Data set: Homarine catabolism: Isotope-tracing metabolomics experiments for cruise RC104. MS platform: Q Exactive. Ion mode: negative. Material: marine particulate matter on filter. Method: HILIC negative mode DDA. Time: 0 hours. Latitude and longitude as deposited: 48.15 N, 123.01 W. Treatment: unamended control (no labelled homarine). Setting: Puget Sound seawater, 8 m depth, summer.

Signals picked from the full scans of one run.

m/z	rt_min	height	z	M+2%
199.9374	19.23	1.6e4	-	-
211.9387	19.23	1.4e4	-	-
117.0908	19.23	1.3e4	-	-
182.0563	19.23	1.2e4	-	-
212.0180	19.26	3.4e4	-	-
212.1329	19.26	1.9e4	-	-
156.0557	19.26	1.8e4	-	-
147.0552	19.26	1.3e4	-	-
76.9967	19.26	1.3e4	-	-
158.0350	19.28	1.9e4	-	-
225.0886	19.28	1.4e4	-	-
190.0613	19.28	1.4e4	-	-
255.9226	19.28	1.3e4	-	-
121.0588	19.28	1.3e4	-	-
115.0289	19.28	1.3e4	-	-
244.9249	19.30	1.9e4	-	-
271.9003	19.32	1.6e4	-	-
221.1539	19.32	1.2e4	-	-
61.0255	19.34	1.9e4	-	-
162.0299	19.34	1.8e4	-	-
123.0300	19.34	1.7e4	-	-
97.0030	19.34	1.6e4	-	-
207.0883	19.34	1.3e4	-	-
265.9098	19.34	1.2e4	-	-
61.0029	19.34	1.2e4	-	-
71.0125	19.34	1.2e4	-	-
84.0441	19.37	1.5e4	-	-
212.1231	19.37	1.3e4	-	-
150.9584	19.38	5.1e4	-	-
211.2790	19.38	4.7e4	-	-
274.9216	19.38	1.8e4	-	-
316.9012	19.38	1.6e4	-	-
269.9016	19.38	1.4e4	-	-
242.9216	19.38	1.3e4	-	-
172.0507	19.38	1.2e4	-	-
61.9980	19.45	2.8e4	-	-
61.0364	19.47	2.0e4	-	-
280.9053	19.47	1.7e4	-	-
318.8860	19.47	1.3e4	-	-
254.9125	19.51	2.4e4	-	-
322.9182	19.51	1.3e4	-	-
114.0548	19.51	1.3e4	-	-
262.4134	19.51	1.2e4	-	-
199.9375	19.51	1.2e4	-	-
212.1325	19.54	3.1e4	-	-
206.1622	19.54	1.7e4	-	-
212.1228	19.54	1.6e4	-	-
275.4092	19.54	1.5e4	-	-
61.1149	19.56	7.1e4	-	-
356.3700	19.56	1.1e4	-	-
237.1238	19.58	1.2e4	-	-
254.9228	19.58	1.2e4	-	-
211.9123	19.60	4.1e4	-	-
118.0034	19.60	1.8e4	-	-
212.0256	19.60	1.6e4	-	-
119.0350	19.60	1.6e4	-	-
169.0509	19.60	1.3e4	-	-
190.0611	19.60	1.2e4	-	-
219.0882	19.60	1.2e4	-	-
199.1695	19.62	1.6e4	-	-
220.9440	19.62	1.3e4	-	-
61.0040	19.62	1.3e4	-	-
284.2674	19.62	1.2e4	-	-
241.9228	19.64	2.4e4	-	-
136.9389	19.64	1.3e4	-	-
135.0347	19.64	1.3e4	-	-
273.9247	19.64	1.2e4	-	-
242.4233	19.66	1.6e4	-	-
152.0342	19.66	1.3e4	-	-
122.0235	19.66	1.2e4	-	-
340.9160	19.66	1.1e4	-	-
143.0352	19.66	1.1e4	-	-
121.0282	19.69	3.1e4	-	-
173.1035	19.69	2.9e4	-	-
184.0065	19.69	1.6e4	-	-
182.0562	19.69	1.2e4	-	-
96.0441	19.69	1.2e4	-	-
98.9655	19.71	6.7e4	-	-
76.9867	19.71	5.6e4	-	-
177.0409	19.71	1.6e4	-	-
168.0768	19.71	1.4e4	-	-
212.3620	19.71	1.3e4	-	-
165.0183	19.71	1.2e4	-	-
155.0451	19.71	1.2e4	-	-
141.0002	19.73	6.0e4	-	-
271.9004	19.73	2.0e4	-	-
157.0105	19.75	1.3e4	-	-
269.9016	19.75	1.3e4	-	-
228.9331	19.75	1.2e4	-	-
211.2787	19.78	4.7e4	-	-
76.9967	19.78	1.8e4	-	-
250.9627	19.78	1.3e4	-	-
203.0569	19.78	1.2e4	-	-
104.0241	19.79	4.1e4	-	-
135.0300	19.79	2.8e4	-	-
112.0503	19.79	1.8e4	-	-
164.0648	19.79	1.8e4	-	-
136.9782	19.79	1.7e4	-	-
265.9094	19.79	1.5e4	-	-
264.4120	19.79	1.2e4	-	-
